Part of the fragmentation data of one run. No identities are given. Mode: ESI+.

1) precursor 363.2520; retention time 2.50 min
# peak_mz	norm. int.
99.0502	32.1
148.9414	31.9
247.0143	100.0
265.0758	13.7
300.1212	2.8
318.0757	2.4
318.8192	5.2
327.2126	2.8
344.8393	10.1
345.7988	6.6

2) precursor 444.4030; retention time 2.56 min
# peak_mz	norm. int.
123.0271	7.7
152.0490	37.0
222.2307	16.2
248.1692	10.2
273.2022	9.8
300.9802	39.9
342.3916	9.7
346.0278	12.4
346.8616	10.8
358.8100	20.6
364.9926	10.9
381.2922	10.3
385.1655	10.4
398.9170	100.0
399.9838	31.1
402.9576	8.4
429.0281	29.7
430.4412	9.2

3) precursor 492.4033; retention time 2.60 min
# peak_mz	norm. int.
214.0038	2.2
364.9886	2.1
375.2930	2.4
385.0475	3.1
402.3211	2.6
411.0273	10.1
429.2299	10.5
447.3343	100.0
448.2181	4.4
458.0418	2.6
460.2746	3.3
474.0955	6.4
475.1319	6.3
483.2193	3.0

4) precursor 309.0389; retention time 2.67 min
# peak_mz	norm. int.
117.0600	9.8
165.9964	100.0
175.1156	14.9
181.2107	5.6
188.8397	8.0
193.1542	19.0
211.0936	10.9
212.1537	9.3
225.0241	8.3
229.0735	7.3
231.1004	8.5
245.9633	14.8
254.0146	7.1
263.2932	14.8
263.9842	75.6
273.3047	6.1
291.1819	60.0
292.1618	14.0

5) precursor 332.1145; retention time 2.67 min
# peak_mz	norm. int.
146.8398	4.8
147.0827	4.9
170.8681	4.2
187.1301	6.0
189.9798	16.0
203.8176	5.3
248.2012	9.8
251.9798	9.5
282.0971	6.6
287.0786	12.0
290.2468	100.0

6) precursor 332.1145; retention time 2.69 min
# peak_mz	norm. int.
189.0275	100.0
229.1831	3.9
252.1477	3.2
253.0511	2.1
255.1130	3.9
256.1617	2.6
257.1340	2.4
269.2144	3.3
272.1178	2.3
285.0194	3.2
287.0657	37.4
290.2430	33.9
296.1331	2.1
300.2215	6.0
304.3451	2.5
314.1708	23.3
315.1140	9.5

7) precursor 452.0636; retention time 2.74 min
# peak_mz	norm. int.
243.0228	7.0
245.1034	6.2
252.9721	7.0
265.2053	6.4
309.0353	100.0
310.1761	7.6
353.2471	10.4
355.3054	5.6
371.1391	10.0
372.2353	5.8
388.2863	18.8
389.1859	30.0
395.0782	19.2
396.0748	33.0
407.2846	22.7
416.1014	15.2
434.1246	71.9
435.1903	13.8

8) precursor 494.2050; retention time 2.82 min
# peak_mz	norm. int.
106.8664	2.2
123.0795	2.6
147.1040	2.0
184.0717	2.9
201.0682	2.5
233.8492	2.3
326.9000	2.3
337.0210	14.5
393.0849	100.0
449.1467	49.0
465.8221	2.6

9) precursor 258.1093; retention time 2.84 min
# peak_mz	norm. int.
104.1068	100.0
124.9995	9.4
184.0727	12.5
258.1093	24.8

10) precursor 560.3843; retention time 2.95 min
# peak_mz	norm. int.
291.1992	6.9
429.3280	3.4
435.2704	9.1
479.3884	5.1
480.3135	3.6
487.2539	9.5
497.3068	32.8
498.5776	3.5
504.2443	7.7
514.5484	5.3
515.2874	38.6
524.3110	4.1
525.2460	5.6
528.4087	8.2
541.2676	4.3
542.3755	39.0
543.3002	100.0
551.9117	20.6

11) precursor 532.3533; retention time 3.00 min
# peak_mz	norm. int.
319.1085	6.1
375.1708	100.0
431.2333	61.7
487.2957	16.2

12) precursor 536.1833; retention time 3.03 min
# peak_mz	norm. int.
147.0639	2.3
149.0445	56.6
167.0550	13.7
213.1238	2.7
221.0833	11.5
223.0623	10.5
239.0931	4.2
281.0502	74.2
299.0607	100.0
326.9650	5.1
341.0167	8.9
344.9750	24.6
359.0275	16.0
393.0716	2.1
415.0353	39.2
503.1090	3.6
504.1786	2.1

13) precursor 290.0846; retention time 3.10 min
# peak_mz	norm. int.
106.1169	22.7
107.1219	18.9
158.0212	22.2
169.0667	9.3
212.9933	6.1
225.0675	11.2
227.2097	44.3
228.2119	14.8
229.1923	8.5
240.2630	7.5
242.2334	7.6
244.2516	9.2
245.1447	11.2
248.1236	10.8
255.0934	23.7
262.0829	7.3
272.1136	91.7
273.1443	100.0

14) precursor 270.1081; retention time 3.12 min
# peak_mz	norm. int.
136.0613	100.0
137.0648	34.7
138.0680	11.7
270.1098	9.9

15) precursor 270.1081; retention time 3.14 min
# peak_mz	norm. int.
135.9999	100.0
136.9914	48.4
137.9939	24.9
252.0753	2.3

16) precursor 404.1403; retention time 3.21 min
# peak_mz	norm. int.
143.0841	4.1
170.2139	4.2
188.0823	4.6
279.0738	60.8
287.0572	4.6
291.2971	4.2
327.1495	5.6
341.3119	5.2
359.1625	9.0
361.1451	4.2
368.2848	9.3
369.2488	14.9
372.2663	13.0
385.3276	14.1
386.3050	100.0
387.2083	22.6
388.1210	4.7
395.2718	8.1

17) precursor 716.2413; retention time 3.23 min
# peak_mz	norm. int.
235.0859	4.5
268.0702	100.0
279.1108	4.5
448.0090	8.0
453.2708	3.3
517.2927	10.3
562.3825	4.6
582.2672	3.5
612.2870	3.6
652.6206	6.9
653.4685	5.2
663.3582	5.3
671.5710	11.5
684.3536	5.1
697.3503	11.6
698.5170	20.9
699.5155	56.4
707.9215	16.5

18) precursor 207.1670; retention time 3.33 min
# peak_mz	norm. int.
123.0549	10.2
147.1156	0.5
165.1139	1.4
207.1672	100.0

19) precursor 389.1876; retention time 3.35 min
# peak_mz	norm. int.
123.1182	3.4
133.0274	2.5
178.1746	3.4
221.0876	31.9
222.1647	32.7
224.8903	4.2
241.0635	13.8
268.9833	100.0
273.2955	5.9
287.2688	3.7
307.0351	47.2
311.2831	8.6
319.2966	3.6
320.9412	2.9
323.0767	31.4
371.3157	8.3
372.3268	17.4
375.0383	3.9

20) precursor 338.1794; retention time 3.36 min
# peak_mz	norm. int.
96.9863	5.2
102.8695	4.7
104.9924	8.7
146.8173	5.3
174.0026	5.2
174.0495	100.0
176.0400	16.3
177.8925	5.7
184.8884	5.7
191.0398	7.2
199.8757	5.4
221.1095	27.7
223.1396	8.4
256.0609	20.3
260.0227	4.9
285.0756	4.9
306.1324	13.0

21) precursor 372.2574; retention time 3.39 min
# peak_mz	norm. int.
208.0146	70.6
253.2169	27.8
260.3135	6.8
265.2902	3.6
269.0719	8.1
274.0963	37.1
276.1676	12.1
284.0281	6.7
289.9804	100.0
290.9682	66.9
309.0092	4.3
312.2043	2.6
313.2041	5.8
327.2867	12.8
330.3664	15.8
342.2640	8.8

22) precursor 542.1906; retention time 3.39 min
# peak_mz	norm. int.
128.9532	16.0
140.1430	8.5
144.9275	8.6
148.0339	100.0
186.9949	9.1
202.1049	10.8
213.9900	8.3
214.0075	25.1
214.0627	8.1
216.0325	6.5
230.0366	25.1
232.0058	21.6
296.0087	78.2
296.0676	25.6
312.0380	17.9
314.0093	9.3
341.2421	7.9
342.2487	6.3

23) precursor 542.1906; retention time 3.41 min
# peak_mz	norm. int.
202.1464	4.3
284.1363	4.3
341.3214	10.2
376.8918	3.3
378.0121	11.7
378.8410	4.7
394.0922	9.3
423.3101	5.7
441.3542	5.2
444.1523	9.7
458.8510	3.5
459.9893	100.0
461.0312	3.7
482.0022	18.7
498.1305	4.7
499.1037	3.7
524.3621	3.5
542.1888	75.7

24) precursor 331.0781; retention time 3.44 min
# peak_mz	norm. int.
159.9410	8.9
167.0322	12.7
175.1191	6.7
191.9754	8.7
213.0078	10.1
228.0991	16.2
236.9319	11.1
248.8689	24.0
252.9521	52.5
255.0531	14.3
269.2038	8.2
271.0006	100.0
273.0713	8.0
285.2755	7.7
299.1667	25.9
312.0773	10.3
313.1680	51.5
314.2105	11.4

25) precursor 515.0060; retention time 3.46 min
# peak_mz	norm. int.
253.1453	18.5
297.2569	26.9
339.9526	22.7
340.6769	18.1
367.8360	17.7
369.0726	31.8
384.1273	21.1
398.6864	21.9
413.8724	17.8
433.0667	69.6
441.0737	16.5
456.7733	49.0
470.9131	92.6
471.9352	21.4
495.2550	19.1
496.2733	31.6
497.1358	83.6
498.2023	100.0

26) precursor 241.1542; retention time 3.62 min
# peak_mz	norm. int.
95.0810	4.8
111.0624	5.9
113.0515	3.6
135.1105	4.0
141.1144	5.8
145.1521	4.0
151.1958	6.0
153.0292	3.8
157.0994	8.6
166.9843	4.3
181.1919	3.0
195.0963	26.0
197.0259	2.4
207.1382	5.6
209.2275	9.1
223.1554	100.0
224.0963	11.8

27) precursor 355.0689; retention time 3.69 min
# peak_mz	norm. int.
103.1207	3.0
177.0036	2.7
255.2345	7.2
257.0450	4.6
266.9616	100.0
267.8693	13.0
284.8918	5.8
299.1463	4.1
323.0579	5.1
337.1255	20.1
337.9508	3.8
339.0444	5.9

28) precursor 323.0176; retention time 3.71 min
# peak_mz	norm. int.
99.0399	2.9
111.1152	2.4
153.0153	4.9
194.1195	2.3
208.8806	13.3
210.8952	32.5
213.0115	7.1
219.2640	2.0
221.2057	2.1
222.1220	5.3
241.0924	2.3
261.0574	3.8
262.8718	2.5
265.0504	5.7
278.8786	11.9
305.1320	100.0

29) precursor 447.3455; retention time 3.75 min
# peak_mz	norm. int.
141.0939	59.1
149.0011	5.8
289.1341	100.0
299.3171	3.1
300.9241	6.1
307.1808	64.7
324.1681	5.1
342.0548	3.5
343.1711	4.4
348.9418	5.0
357.0483	6.2
384.3233	3.0
412.4184	2.4
415.3170	4.2
429.1249	15.8
430.3263	38.4
431.1264	66.1
438.2899	2.6

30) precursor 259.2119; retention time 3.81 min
# peak_mz	norm. int.
118.1525	70.9
123.1290	59.8
125.0597	79.6
132.8395	88.5
156.1678	55.4
159.8546	66.4
175.1109	100.0
218.8623	72.6
241.1928	74.1

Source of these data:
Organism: Mus musculus
MS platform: LTQ Orbitrap Velos
Preparation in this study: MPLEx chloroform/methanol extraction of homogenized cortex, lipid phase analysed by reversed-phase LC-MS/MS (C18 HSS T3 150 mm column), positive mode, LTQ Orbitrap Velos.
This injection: method: LC-MS/MS lipidomics, positive mode, C18 150 mm; material: brain cortex; extract: MPLEx chloroform/methanol, lipid phase; strain: C57BL/6J; time: 1 days; treatment: West Nile virus E218A mutant
Study: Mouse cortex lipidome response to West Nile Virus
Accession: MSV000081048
